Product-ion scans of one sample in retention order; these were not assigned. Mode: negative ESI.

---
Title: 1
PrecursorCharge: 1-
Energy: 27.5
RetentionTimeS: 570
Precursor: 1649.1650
m_z: [139.8081, 149.0278, 150.6421, 179.8958, 199.5711, 262.2539, 329.2496, 330.1424, 431.8611, 547.6855, 576.2422]
h: [62, 54, 63, 62, 62, 95, 94, 78, 92, 100, 92]

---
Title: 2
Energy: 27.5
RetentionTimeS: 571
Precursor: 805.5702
m_z: [58.0816, 91.9715, 91.9777, 201.7705, 255.2333, 256.2374, 279.2329, 280.2370, 281.2392, 288.2921, 653.8589, 668.6240, 756.4180]
h: [12, 29, 90, 14, 25, 30, 53, 100, 56, 27, 20, 16, 20]

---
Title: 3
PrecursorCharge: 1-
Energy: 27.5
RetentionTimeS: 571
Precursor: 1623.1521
m_z: [112.9868, 119.9547, 123.4774, 154.4843, 253.9091, 299.5161, 302.1129, 303.2293, 367.5744, 497.5557, 786.8964]
h: [94, 39, 47, 69, 58, 67, 81, 88, 100, 91, 83]

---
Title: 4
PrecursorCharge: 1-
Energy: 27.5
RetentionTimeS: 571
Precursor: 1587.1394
m_z: [117.3419, 132.7693, 146.6216, 146.8604, 171.2565, 173.9408, 188.1181, 255.2321, 279.2332, 305.2504, 360.2288, 437.1340, 993.1653, 1318.8411]
h: [18, 18, 16, 19, 20, 19, 20, 22, 100, 23, 26, 30, 33, 38]

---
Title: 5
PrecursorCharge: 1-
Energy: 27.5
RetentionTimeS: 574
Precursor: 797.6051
m_z: [168.0434, 241.2181, 288.2929, 466.2956, 737.5832]
h: [2, 33, 100, 3, 6]

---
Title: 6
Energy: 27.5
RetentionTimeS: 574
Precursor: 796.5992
m_z: [168.0443, 241.2180, 287.2866, 466.2948, 736.5797]
h: [3, 33, 100, 4, 6]

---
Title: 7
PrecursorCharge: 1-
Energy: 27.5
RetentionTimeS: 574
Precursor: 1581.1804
m_z: [166.4320, 227.0666, 241.2180, 255.2340, 279.2330, 281.2471, 288.2926, 301.5148, 305.2483, 339.9541, 737.5868, 768.5573, 1437.9067, 1466.2258]
h: [8, 8, 19, 14, 46, 21, 100, 11, 54, 9, 39, 27, 14, 17]

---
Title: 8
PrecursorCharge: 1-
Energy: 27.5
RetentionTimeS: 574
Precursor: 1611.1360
m_z: [115.8431, 132.0221, 139.0044, 163.4057, 178.2470, 248.9580, 255.2331, 279.2326, 329.2488, 330.2545, 792.5521, 1022.6003, 1132.0615, 1485.7511]
h: [20, 22, 19, 24, 25, 27, 93, 100, 69, 32, 45, 38, 38, 42]

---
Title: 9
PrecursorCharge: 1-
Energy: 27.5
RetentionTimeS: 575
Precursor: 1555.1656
m_z: [115.6045, 125.9723, 152.3326, 178.4114, 226.6843, 267.6553, 279.2317, 288.2923, 353.2567, 737.5817]
h: [24, 26, 31, 32, 36, 42, 59, 100, 35, 54]

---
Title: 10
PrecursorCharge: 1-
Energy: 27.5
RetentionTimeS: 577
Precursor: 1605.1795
m_z: [231.3851, 241.2176, 255.2337, 285.2593, 288.2930, 329.2486, 466.2962, 480.3065, 581.0610, 730.0201, 737.5867, 792.5471, 839.2245, 1070.9846]
h: [7, 26, 31, 22, 100, 81, 11, 9, 7, 9, 36, 39, 8, 10]

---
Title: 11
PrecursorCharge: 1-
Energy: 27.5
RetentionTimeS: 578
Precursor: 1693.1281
m_z: [152.9969, 223.0021, 241.0126, 283.2645, 284.2677, 303.2334, 304.2372, 419.2574, 420.2601, 581.3110, 582.3133, 599.3229, 885.5510, 886.5550]
h: [10, 9, 41, 41, 9, 36, 9, 19, 7, 19, 7, 5, 100, 84]

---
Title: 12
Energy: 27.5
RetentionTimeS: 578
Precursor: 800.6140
m_z: [91.9714, 91.9774, 241.2180, 242.2220, 243.2245, 279.2311, 288.2925, 289.2964, 290.2989, 291.3034, 388.7206, 556.6826, 733.6934, 746.0628]
h: [13, 24, 25, 25, 12, 9, 88, 100, 58, 15, 9, 7, 9, 9]

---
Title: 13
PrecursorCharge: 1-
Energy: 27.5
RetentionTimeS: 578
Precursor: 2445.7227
m_z: [189.3901, 241.0123, 264.3573, 283.2659, 303.2340, 419.2563, 505.1265, 535.9545, 581.3085, 820.3212, 857.5414, 884.6155, 885.5491, 886.5612]
h: [5, 11, 5, 19, 16, 7, 6, 7, 9, 7, 8, 7, 100, 20]

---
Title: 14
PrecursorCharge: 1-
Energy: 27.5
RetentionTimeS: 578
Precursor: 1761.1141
m_z: [148.9890, 193.7797, 241.0124, 265.9551, 283.2650, 296.2743, 303.2338, 348.3824, 359.9083, 419.2568, 581.3124, 885.5540, 886.5570]
h: [6, 6, 22, 7, 25, 7, 25, 6, 7, 23, 12, 100, 64]

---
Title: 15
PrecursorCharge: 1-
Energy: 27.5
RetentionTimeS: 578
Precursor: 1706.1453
m_z: [241.0116, 283.2647, 303.2341, 364.0069, 372.6178, 419.2610, 423.8820, 531.4141, 581.3119, 653.2753, 885.5520, 1021.3712, 1206.7915, 1427.3694]
h: [16, 10, 11, 9, 9, 10, 9, 9, 14, 12, 100, 13, 13, 14]

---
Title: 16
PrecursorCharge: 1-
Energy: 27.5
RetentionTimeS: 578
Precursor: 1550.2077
m_z: [185.2886, 212.4985, 220.0233, 235.6342, 241.2187, 279.2337, 281.2498, 288.2930, 401.5586, 435.2614, 737.5900, 883.1382, 933.7565, 966.9248]
h: [11, 11, 11, 11, 52, 38, 24, 100, 12, 13, 36, 18, 18, 14]

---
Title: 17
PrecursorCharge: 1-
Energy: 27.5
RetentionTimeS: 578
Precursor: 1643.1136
m_z: [128.1499, 152.7351, 182.4687, 241.0117, 283.2638, 303.2331, 397.7184, 469.3488, 491.4677, 581.3116, 885.5496, 1068.2417, 1148.8252, 1264.2479]
h: [7, 7, 8, 22, 23, 37, 11, 14, 12, 15, 100, 14, 15, 14]

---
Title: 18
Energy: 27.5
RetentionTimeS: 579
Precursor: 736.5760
m_z: [52.9835, 71.0295, 91.9733, 153.8566, 241.2183, 255.2335, 265.1949, 287.2867, 490.0970, 602.9847]
h: [6, 6, 21, 7, 36, 11, 8, 100, 8, 7]

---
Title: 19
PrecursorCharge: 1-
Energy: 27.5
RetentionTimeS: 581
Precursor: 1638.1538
m_z: [152.9974, 223.0016, 241.0121, 279.2327, 283.2645, 303.2331, 305.2483, 329.2488, 419.2581, 581.3121, 599.3225, 828.8318, 885.5512, 1634.1478]
h: [5, 5, 20, 5, 26, 31, 10, 4, 7, 10, 6, 5, 100, 5]

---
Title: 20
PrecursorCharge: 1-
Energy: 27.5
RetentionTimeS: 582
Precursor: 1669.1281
m_z: [152.9971, 241.0122, 283.2643, 284.2659, 303.2322, 304.2386, 419.2583, 581.3103, 782.7456, 865.3386, 885.5452, 886.5559, 1093.8600, 1241.5824]
h: [13, 38, 42, 9, 47, 8, 14, 10, 9, 9, 100, 74, 11, 9]

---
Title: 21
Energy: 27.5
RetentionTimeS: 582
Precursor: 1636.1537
m_z: [227.1964, 233.4074, 255.2338, 279.2331, 285.2615, 305.2479, 329.2496, 609.2256, 768.5558, 796.4205, 860.5512, 949.3939, 1047.2606, 1163.1467]
h: [20, 23, 79, 53, 29, 92, 100, 26, 53, 33, 28, 30, 35, 30]

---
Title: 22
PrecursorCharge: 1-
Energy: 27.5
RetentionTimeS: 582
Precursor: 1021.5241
m_z: [91.9743, 148.0715, 184.1687, 241.0117, 283.2641, 296.9466, 303.2338, 408.8361, 419.2560, 486.1597, 581.3148, 716.0660, 885.5515, 965.8953]
h: [100, 11, 12, 25, 34, 12, 42, 13, 17, 14, 27, 13, 94, 14]

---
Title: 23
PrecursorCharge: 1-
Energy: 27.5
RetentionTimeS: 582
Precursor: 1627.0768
m_z: [153.3294, 241.0127, 283.2645, 303.2340, 406.0229, 416.4769, 421.8037, 566.9393, 626.4551, 659.2786, 670.6263, 885.5509, 886.5481, 991.0904]
h: [16, 42, 25, 28, 24, 27, 24, 26, 24, 28, 26, 100, 73, 28]

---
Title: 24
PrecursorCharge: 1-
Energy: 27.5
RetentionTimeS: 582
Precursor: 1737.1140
m_z: [132.8948, 150.6781, 210.8574, 283.2636, 303.2325, 438.2036, 885.5449, 1067.7841, 1314.0579]
h: [10, 11, 14, 16, 26, 16, 100, 18, 21]

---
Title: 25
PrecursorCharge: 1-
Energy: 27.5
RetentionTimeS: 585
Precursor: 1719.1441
m_z: [190.2224, 191.4253, 222.8490, 241.0127, 256.3615, 283.2650, 303.2325, 389.0675, 419.2581, 445.0356, 581.3145, 723.8765, 885.5485, 886.5536]
h: [6, 6, 8, 32, 8, 37, 41, 8, 24, 8, 19, 11, 100, 60]

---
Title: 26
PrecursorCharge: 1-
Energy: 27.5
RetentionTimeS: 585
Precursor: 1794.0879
m_z: [127.7121, 131.0989, 162.7350, 173.5279, 216.8544, 241.0132, 260.1392, 266.4390, 283.2653, 303.2341, 344.6059, 885.5593]
h: [9, 10, 11, 10, 11, 23, 13, 13, 37, 15, 16, 100]

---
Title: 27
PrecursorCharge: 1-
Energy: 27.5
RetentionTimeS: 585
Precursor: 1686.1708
m_z: [158.8132, 170.4723, 191.7444, 202.1996, 281.2491, 285.2601, 329.2486, 403.9559, 423.6130, 600.1858, 791.6152, 840.0504, 1354.5597, 1422.7112]
h: [24, 20, 20, 22, 36, 29, 100, 26, 25, 29, 35, 31, 38, 34]

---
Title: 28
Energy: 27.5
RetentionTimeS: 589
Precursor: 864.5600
m_z: [80.8907, 91.9774, 152.9973, 223.0022, 241.0132, 279.2340, 280.2374, 281.2398, 283.2638, 284.2678, 285.2704, 498.9295, 561.0063, 864.5646]
h: [16, 58, 26, 26, 39, 38, 36, 22, 44, 38, 29, 17, 20, 100]

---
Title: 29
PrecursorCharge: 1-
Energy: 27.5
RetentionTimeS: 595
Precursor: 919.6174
m_z: [67.8985, 91.9718, 91.9780, 112.9872, 144.8419, 194.1957, 202.8092, 241.0143, 279.2332, 299.7278, 791.6161, 861.5460]
h: [4, 8, 12, 100, 5, 5, 5, 5, 5, 5, 21, 9]

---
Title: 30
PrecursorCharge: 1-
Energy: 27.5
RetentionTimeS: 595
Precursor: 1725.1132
m_z: [175.7498, 181.4776, 241.0128, 279.2332, 283.2646, 317.6271, 396.7861, 419.2581, 471.4737, 791.9514, 861.5511, 862.5499, 1280.5957, 1574.4447]
h: [10, 11, 14, 15, 25, 12, 12, 17, 14, 16, 100, 30, 18, 18]

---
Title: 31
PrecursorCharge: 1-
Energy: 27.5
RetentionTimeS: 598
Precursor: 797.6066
m_z: [91.9728, 168.0446, 241.2179, 288.2928, 466.2956, 737.5809]
h: [3, 3, 33, 100, 5, 5]

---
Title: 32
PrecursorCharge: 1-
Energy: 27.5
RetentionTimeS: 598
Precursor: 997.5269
m_z: [91.9749, 241.0130, 279.2325, 283.2644, 315.0505, 419.2585, 581.3136, 732.0154, 861.5515]
h: [51, 32, 26, 33, 10, 19, 18, 10, 100]

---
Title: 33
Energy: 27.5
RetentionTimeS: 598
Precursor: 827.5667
m_z: [91.9725, 91.9788, 117.9141, 255.2334, 256.2368, 259.2438, 279.2328, 303.2326, 304.2370, 379.0967]
h: [26, 23, 9, 55, 21, 15, 17, 100, 53, 12]

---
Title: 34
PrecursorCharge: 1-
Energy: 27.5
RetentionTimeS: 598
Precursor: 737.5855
m_z: [91.9737, 237.9963, 241.2178, 246.2482, 257.9519, 288.2928, 294.6891, 434.7131, 450.9274]
h: [29, 6, 47, 6, 6, 100, 5, 7, 7]

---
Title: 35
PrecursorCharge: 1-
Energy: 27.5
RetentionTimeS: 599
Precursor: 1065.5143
m_z: [91.9747, 283.2637, 330.9820, 351.8978, 358.2948, 419.2578, 861.5483, 889.4697]
h: [75, 15, 19, 13, 17, 24, 100, 13]

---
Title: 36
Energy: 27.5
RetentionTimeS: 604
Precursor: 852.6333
m_z: [78.9594, 89.0061, 91.9771, 168.0443, 224.0710, 255.2338, 281.2490, 285.2585, 303.2326, 329.2489, 387.8177, 462.5112, 480.3098, 792.6142]
h: [17, 4, 16, 46, 4, 57, 17, 30, 45, 100, 4, 5, 13, 69]

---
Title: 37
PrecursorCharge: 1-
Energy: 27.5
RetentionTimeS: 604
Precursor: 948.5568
m_z: [91.9737, 112.9872, 230.9011, 237.1063, 252.9693, 299.0056, 334.6954, 496.4968, 567.7972, 596.3521]
h: [25, 100, 7, 7, 7, 7, 8, 8, 8, 8]

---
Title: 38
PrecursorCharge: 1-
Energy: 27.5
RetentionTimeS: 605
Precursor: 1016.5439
m_z: [91.9766, 112.9874, 116.8802, 150.9691, 207.1566, 243.8098, 312.8526, 688.4203]
h: [64, 100, 11, 11, 13, 14, 13, 13]

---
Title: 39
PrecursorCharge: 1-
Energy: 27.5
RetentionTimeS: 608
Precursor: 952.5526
m_z: [91.9718, 91.9778, 97.0504, 112.9872, 156.9994, 194.2486, 487.1967]
h: [12, 20, 6, 100, 7, 7, 6]

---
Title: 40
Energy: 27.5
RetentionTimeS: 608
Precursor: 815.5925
m_z: [74.0514, 91.0614, 91.9763, 126.1129, 228.8349, 279.9277, 303.2343, 304.2356, 305.2399, 509.2993]
h: [17, 18, 86, 21, 23, 20, 81, 100, 64, 20]

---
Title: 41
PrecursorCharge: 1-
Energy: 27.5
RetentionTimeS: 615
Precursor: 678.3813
m_z: [91.9723, 91.9783, 118.0943, 160.9555, 160.9922, 178.1349, 204.9814, 480.9818, 511.8369]
h: [94, 90, 47, 100, 100, 48, 87, 48, 46]

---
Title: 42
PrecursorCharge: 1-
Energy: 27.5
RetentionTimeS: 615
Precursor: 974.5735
m_z: [73.1548, 73.6210, 91.9775, 112.9872, 126.4985, 174.3159, 316.5807, 430.9706]
h: [6, 7, 36, 100, 7, 8, 8, 9]

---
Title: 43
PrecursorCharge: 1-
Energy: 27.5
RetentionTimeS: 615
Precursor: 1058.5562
m_z: [91.9737, 112.9873, 194.2343, 226.8144, 372.8699, 507.3835, 666.0804]
h: [26, 100, 7, 9, 9, 10, 11]

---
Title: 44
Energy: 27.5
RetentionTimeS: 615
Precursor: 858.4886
m_z: [91.9739, 112.0545, 115.1230, 229.2765, 303.2327, 399.7405, 404.4825, 466.3192, 624.9519, 628.0302, 722.5144]
h: [36, 9, 9, 10, 100, 10, 10, 10, 11, 12, 25]

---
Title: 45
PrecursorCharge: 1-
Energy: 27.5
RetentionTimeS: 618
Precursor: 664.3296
m_z: [65.0128, 91.9757, 102.9503, 127.1539, 146.9399, 167.1890, 179.2226, 180.9531, 190.9296, 229.0845, 427.0671, 450.3740, 462.6754, 533.9738]
h: [9, 52, 32, 10, 100, 12, 10, 12, 53, 11, 11, 12, 12, 12]

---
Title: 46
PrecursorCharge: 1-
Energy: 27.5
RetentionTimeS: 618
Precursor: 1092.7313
m_z: [88.1177, 91.9735, 91.9793, 531.3540, 575.3408, 640.9777]
h: [31, 100, 62, 92, 52, 40]

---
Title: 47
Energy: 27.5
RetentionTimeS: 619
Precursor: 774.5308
m_z: [56.9884, 91.9719, 91.9771, 182.8884, 255.2337, 274.8759, 279.2337, 280.2346, 281.2488, 331.2676]
h: [7, 15, 28, 10, 45, 9, 31, 21, 100, 14]

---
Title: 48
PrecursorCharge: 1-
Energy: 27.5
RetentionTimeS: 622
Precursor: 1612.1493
m_z: [157.5267, 169.9712, 194.8226, 204.6289, 227.3963, 251.3513, 255.2339, 256.5084, 283.2661, 327.2332, 716.5837, 718.5445, 818.5779, 1597.3835]
h: [14, 10, 11, 11, 12, 11, 100, 12, 21, 34, 28, 28, 19, 18]

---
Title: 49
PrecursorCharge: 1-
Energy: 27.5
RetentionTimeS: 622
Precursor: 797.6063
m_z: [91.9724, 91.9782, 123.0668, 133.0793, 144.1867, 241.2166, 288.2931, 322.9045]
h: [18, 17, 7, 7, 8, 36, 100, 9]

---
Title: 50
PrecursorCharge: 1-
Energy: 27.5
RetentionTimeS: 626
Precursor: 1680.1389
m_z: [115.7415, 142.5421, 190.2131, 276.0081, 468.9190, 595.5051, 632.5032, 682.4929, 1122.9109, 1555.1702]
h: [39, 46, 49, 63, 66, 84, 96, 71, 79, 100]

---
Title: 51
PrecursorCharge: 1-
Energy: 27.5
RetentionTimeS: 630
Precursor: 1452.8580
m_z: [113.8615, 150.8218, 158.0473, 262.9709, 306.0830, 1452.8431]
h: [30, 26, 30, 25, 100, 78]

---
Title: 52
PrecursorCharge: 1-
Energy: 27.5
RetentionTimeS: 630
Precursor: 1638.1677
m_z: [135.8772, 153.0197, 161.7884, 164.6825, 167.7402, 245.7731, 255.2332, 281.2493, 281.2768, 283.2656, 327.2336, 617.4681, 744.5622, 818.5710]
h: [10, 10, 8, 8, 10, 11, 43, 100, 17, 31, 65, 16, 30, 36]

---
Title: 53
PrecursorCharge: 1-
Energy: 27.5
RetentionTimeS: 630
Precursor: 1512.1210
m_z: [121.4968, 192.1389, 255.2341, 508.0656, 522.6240, 549.8568, 556.6220, 619.5853, 687.5087, 718.5388, 924.5733, 982.6152, 984.6968, 1436.6626]
h: [10, 9, 100, 10, 13, 11, 10, 11, 10, 18, 12, 13, 11, 13]

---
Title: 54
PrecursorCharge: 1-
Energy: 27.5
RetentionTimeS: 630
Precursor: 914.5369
m_z: [90.1005, 91.9742, 112.9872, 124.9988, 201.2311, 368.2640, 369.3791, 383.9089, 396.1279, 630.7940]
h: [15, 60, 100, 17, 15, 16, 14, 14, 14, 17]

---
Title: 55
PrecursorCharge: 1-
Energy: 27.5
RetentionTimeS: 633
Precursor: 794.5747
m_z: [71.0627, 91.9728, 168.0452, 174.0734, 255.2335, 281.2490, 283.2651, 303.2329, 364.0711, 567.2018, 583.1144, 639.2588, 732.5240, 744.5496]
h: [3, 10, 6, 3, 34, 100, 22, 40, 3, 3, 3, 3, 3, 5]

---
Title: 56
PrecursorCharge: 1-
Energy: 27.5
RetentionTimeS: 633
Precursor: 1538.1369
m_z: [215.6488, 219.1148, 229.8939, 255.2334, 281.2484, 281.2774, 503.4847, 603.3735, 718.5392, 744.5600, 970.6151, 1010.7393, 1516.9313, 1535.1058]
h: [3, 4, 3, 100, 58, 3, 3, 3, 19, 17, 3, 3, 4, 4]

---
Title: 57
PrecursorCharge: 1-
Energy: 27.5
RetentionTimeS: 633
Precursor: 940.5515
m_z: [91.9731, 91.9794, 92.9809, 112.9871, 167.8508, 235.2985, 300.6862, 435.8640, 772.7121]
h: [24, 10, 4, 100, 5, 4, 5, 5, 5]

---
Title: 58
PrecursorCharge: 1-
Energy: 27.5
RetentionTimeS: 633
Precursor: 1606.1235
m_z: [112.9868, 138.9827, 252.5732, 255.2334, 488.8736]
h: [100, 33, 46, 79, 52]

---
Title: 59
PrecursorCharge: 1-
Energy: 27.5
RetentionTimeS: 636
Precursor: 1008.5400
m_z: [86.9609, 91.9736, 112.9871, 180.9237, 227.0053, 291.3062, 406.8214, 475.5140, 783.1897, 842.8978, 940.8045]
h: [19, 74, 100, 17, 21, 19, 21, 20, 22, 21, 20]

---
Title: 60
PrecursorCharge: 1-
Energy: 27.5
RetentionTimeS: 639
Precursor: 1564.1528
m_z: [255.2332, 281.2487, 480.3101, 744.5560]
h: [35, 100, 8, 39]

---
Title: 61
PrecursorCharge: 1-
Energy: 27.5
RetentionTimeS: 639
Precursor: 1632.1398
m_z: [112.9871, 193.4180, 205.6193, 212.3643, 221.5079, 255.2335, 281.2487, 282.2526, 309.8235, 391.8916, 744.5515, 1260.6483, 1538.0463, 1553.1659]
h: [100, 5, 5, 4, 5, 12, 39, 7, 5, 7, 12, 8, 9, 9]

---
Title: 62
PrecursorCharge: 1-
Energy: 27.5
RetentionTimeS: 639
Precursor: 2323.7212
m_z: [224.0695, 255.2333, 256.2369, 281.2489, 282.2514, 480.3104, 744.5573, 745.5581, 886.5403, 1135.4355, 1665.3113, 1774.7598]
h: [2, 37, 2, 100, 8, 5, 51, 11, 2, 2, 2, 2]

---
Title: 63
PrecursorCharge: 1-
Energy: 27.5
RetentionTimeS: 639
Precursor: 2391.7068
m_z: [206.1697, 255.2346, 281.2484, 283.7766, 319.5910, 449.9889, 451.1424, 489.7992, 626.8568, 672.2840, 742.2057, 744.5577, 745.5519, 1338.0076]
h: [8, 32, 100, 11, 10, 11, 11, 12, 11, 13, 12, 32, 14, 16]

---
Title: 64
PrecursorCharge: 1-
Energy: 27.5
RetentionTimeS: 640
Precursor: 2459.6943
m_z: [281.2492, 282.3957, 435.4476, 967.1904, 1408.8567]
h: [100, 50, 58, 71, 71]

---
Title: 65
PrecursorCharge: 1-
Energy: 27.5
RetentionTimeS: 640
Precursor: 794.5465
m_z: [91.9759, 168.0442, 255.2335, 277.0327, 281.2487, 281.2726, 283.2633, 303.2330, 480.3116, 527.9550, 715.3233, 744.5609]
h: [33, 4, 38, 4, 100, 2, 7, 13, 6, 4, 4, 6]

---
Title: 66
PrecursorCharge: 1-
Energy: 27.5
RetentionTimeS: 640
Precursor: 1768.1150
m_z: [137.0300, 146.8391, 180.6495, 222.8133, 229.7177, 313.2040, 583.9191, 660.4854, 667.1710, 684.7310, 710.2700, 810.4404]
h: [48, 38, 48, 49, 57, 56, 83, 66, 74, 71, 71, 100]

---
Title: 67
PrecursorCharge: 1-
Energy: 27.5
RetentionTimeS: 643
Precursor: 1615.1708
m_z: [255.2335, 256.2365, 259.2432, 281.2488, 282.2523, 283.2646, 284.2689, 303.2335, 304.2373, 508.3419, 744.5557, 745.5590, 794.5746, 795.5768]
h: [34, 9, 7, 100, 27, 41, 11, 94, 21, 8, 23, 19, 27, 18]

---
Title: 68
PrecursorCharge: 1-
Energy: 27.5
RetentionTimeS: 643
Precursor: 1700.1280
m_z: [159.9162, 205.4353, 257.4737, 286.9279, 381.5149, 517.7451, 549.0364, 1062.9934, 1274.4222]
h: [64, 56, 65, 71, 79, 88, 84, 90, 100]

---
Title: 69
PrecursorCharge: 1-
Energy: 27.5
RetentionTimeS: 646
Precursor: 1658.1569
m_z: [122.1637, 128.7567, 198.3903, 216.1597, 240.5976, 435.3477, 449.1695, 1310.6448]
h: [50, 58, 74, 59, 62, 75, 79, 100]

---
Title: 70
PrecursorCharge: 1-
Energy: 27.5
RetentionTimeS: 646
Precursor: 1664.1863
m_z: [168.0439, 224.0703, 259.2433, 283.2646, 284.2681, 303.2333, 304.2366, 508.3414, 509.3448, 794.5717, 795.5745]
h: [3, 2, 6, 43, 9, 100, 25, 11, 3, 23, 20]

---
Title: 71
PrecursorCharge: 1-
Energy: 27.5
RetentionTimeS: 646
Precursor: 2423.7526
m_z: [255.2329, 281.2485, 282.2518, 283.2653, 303.2336, 480.2992, 508.3372, 744.5595, 794.5712, 845.8285, 1034.3275, 1097.0513, 2065.3035, 2368.9399]
h: [20, 52, 6, 46, 100, 6, 8, 29, 47, 6, 7, 5, 7, 7]

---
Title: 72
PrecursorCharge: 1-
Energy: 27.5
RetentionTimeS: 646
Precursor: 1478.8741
m_z: [158.0475, 306.0825, 640.7960, 1172.7893, 1325.7422]
h: [24, 100, 13, 23, 18]

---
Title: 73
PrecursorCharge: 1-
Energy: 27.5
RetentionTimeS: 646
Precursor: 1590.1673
m_z: [116.4388, 134.3983, 145.5077, 146.2452, 168.0433, 170.0834, 233.3793, 255.2329, 279.2343, 281.2492, 283.2641, 372.1203, 744.5561, 770.5762]
h: [3, 3, 3, 3, 4, 3, 5, 17, 8, 100, 7, 5, 17, 18]

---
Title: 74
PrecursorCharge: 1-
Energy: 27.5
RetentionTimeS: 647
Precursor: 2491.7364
m_z: [217.4922, 244.8654, 304.0698, 319.7925, 330.5103, 346.2477, 370.6083, 612.0731, 1110.6945, 1255.2263, 1556.0646]
h: [57, 47, 70, 57, 61, 63, 60, 84, 81, 77, 100]

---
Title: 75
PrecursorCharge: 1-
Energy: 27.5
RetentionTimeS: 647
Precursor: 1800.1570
m_z: [171.3449, 180.0792, 813.9978, 1314.2233]
h: [66, 62, 95, 100]

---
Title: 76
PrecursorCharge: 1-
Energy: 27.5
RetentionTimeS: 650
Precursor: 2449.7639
m_z: [279.2339, 281.2484, 283.2637, 303.2331, 307.2648, 508.3405, 756.5336, 770.5710, 794.5707, 795.5804, 967.8748, 1444.1282, 1451.0854, 2247.0435]
h: [8, 50, 42, 100, 17, 13, 8, 26, 48, 12, 8, 9, 8, 9]

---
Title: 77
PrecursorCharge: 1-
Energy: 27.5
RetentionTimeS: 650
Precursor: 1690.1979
m_z: [161.4217, 239.3109, 251.5321, 283.2643, 302.4724, 303.2327, 309.2796, 337.0842, 366.5620, 497.9718, 790.4072, 794.5817, 820.5937, 1246.5826]
h: [6, 9, 8, 24, 9, 100, 17, 10, 10, 11, 11, 17, 21, 13]

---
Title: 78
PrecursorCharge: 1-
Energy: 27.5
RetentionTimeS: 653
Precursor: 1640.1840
m_z: [168.0445, 255.2332, 259.2440, 279.2327, 281.2486, 283.2648, 303.2334, 307.2665, 508.3423, 770.5735, 794.5710, 960.9103, 965.1768, 1026.5271]
h: [6, 10, 9, 20, 92, 44, 100, 29, 12, 39, 44, 6, 6, 6]

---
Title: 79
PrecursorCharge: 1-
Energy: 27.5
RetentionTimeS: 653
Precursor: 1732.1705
m_z: [126.4453, 151.9304, 283.2650, 303.2330, 303.2558, 304.2383, 508.3395, 574.9202, 606.4659, 785.9539, 794.5712, 800.5851, 1270.8909, 1622.8641]
h: [9, 10, 44, 100, 9, 15, 15, 13, 15, 15, 25, 15, 16, 17]

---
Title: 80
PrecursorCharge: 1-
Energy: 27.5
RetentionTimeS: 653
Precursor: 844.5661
m_z: [91.9771, 115.9749, 168.0440, 259.2433, 279.2327, 281.2484, 283.2647, 303.2332, 306.7096, 308.9575, 508.3421, 543.8459, 794.5668]
h: [13, 3, 5, 8, 4, 9, 36, 100, 3, 3, 5, 4, 5]

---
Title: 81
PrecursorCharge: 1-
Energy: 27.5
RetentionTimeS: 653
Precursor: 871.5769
m_z: [61.9883, 91.9720, 91.9784, 266.1620, 284.2675, 303.2322, 310.7404, 495.7944, 496.4317, 543.1281, 619.8408, 624.2335, 640.5459, 871.5676]
h: [100, 37, 49, 11, 11, 34, 14, 11, 11, 11, 11, 12, 11, 12]

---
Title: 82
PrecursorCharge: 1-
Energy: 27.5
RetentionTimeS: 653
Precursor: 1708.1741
m_z: [140.0452, 161.7007, 171.4760, 194.3660, 234.7435, 300.4277, 671.5480, 957.2499, 1180.7476]
h: [41, 46, 83, 59, 67, 90, 83, 93, 100]

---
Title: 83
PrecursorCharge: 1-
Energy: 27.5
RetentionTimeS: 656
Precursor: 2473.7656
m_z: [224.0695, 259.2433, 283.2646, 284.2678, 303.2333, 304.2359, 490.3304, 508.3413, 794.5711, 795.5742, 1266.8274, 1619.2242]
h: [3, 5, 45, 2, 100, 9, 2, 11, 46, 7, 3, 2]

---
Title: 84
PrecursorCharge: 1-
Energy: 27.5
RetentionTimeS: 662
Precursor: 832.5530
m_z: [78.9595, 168.0442, 224.0702, 279.2332, 280.2366, 281.2396, 283.2648, 284.2680, 285.2706, 327.2332, 509.3465, 510.3486, 772.5765]
h: [2, 5, 3, 97, 100, 37, 33, 31, 11, 2, 4, 2, 11]

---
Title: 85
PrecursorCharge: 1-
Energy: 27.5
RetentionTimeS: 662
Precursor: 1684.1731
m_z: [186.1316, 217.3286, 279.2332, 280.2392, 283.2650, 285.3532, 305.2574, 468.9273, 483.7542, 646.1556, 677.7893, 958.4609, 1004.1979, 1049.0382]
h: [16, 18, 100, 24, 35, 18, 17, 17, 25, 24, 27, 24, 28, 22]

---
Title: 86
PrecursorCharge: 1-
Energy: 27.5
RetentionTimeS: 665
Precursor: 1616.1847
m_z: [168.0442, 279.2334, 280.2366, 283.2646, 284.2681, 508.3415, 770.5717, 771.5753]
h: [2, 100, 21, 32, 7, 6, 24, 18]

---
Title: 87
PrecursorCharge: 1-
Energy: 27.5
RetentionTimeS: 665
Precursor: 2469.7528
m_z: [186.0258, 260.5537, 279.2327, 283.2643, 668.4319, 770.5744, 807.7786, 1135.0347, 1375.8390]
h: [12, 11, 100, 45, 15, 51, 16, 13, 18]

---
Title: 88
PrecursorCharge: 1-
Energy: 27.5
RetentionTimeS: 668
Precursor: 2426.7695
m_z: [168.0432, 279.2329, 280.2354, 283.2648, 303.2336, 508.3398, 770.5720, 771.5743, 793.6206, 794.5729, 1166.6437, 1360.4504, 1527.0048, 1927.9779]
h: [8, 100, 8, 45, 38, 13, 46, 8, 14, 26, 8, 8, 8, 8]

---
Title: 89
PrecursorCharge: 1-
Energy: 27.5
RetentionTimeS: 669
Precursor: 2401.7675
m_z: [279.2333, 280.2367, 283.2645, 284.2682, 508.3413, 770.5714, 771.5759]
h: [100, 7, 33, 3, 7, 46, 11]

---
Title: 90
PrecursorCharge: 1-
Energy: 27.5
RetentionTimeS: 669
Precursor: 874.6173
m_z: [89.0252, 91.9750, 279.2333, 283.2654, 634.3037]
h: [100, 9, 18, 5, 2]

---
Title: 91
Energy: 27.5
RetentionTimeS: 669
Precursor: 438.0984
m_z: [81.9563, 91.9730, 91.9795, 126.0001, 167.9862, 200.7855, 344.1995]
h: [14, 100, 36, 17, 16, 15, 21]

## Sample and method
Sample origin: Mus musculus
Acquired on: Thermo Q Exactive Orbitrap
Sample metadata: medium: high-fat diet; material: blood plasma; treatment: vehicle; diet: HFD; chromatography: Reversed phase; Thermo Acclaim C30 (150 x 2.1mm,3um); sample source: Plasma
Dataset: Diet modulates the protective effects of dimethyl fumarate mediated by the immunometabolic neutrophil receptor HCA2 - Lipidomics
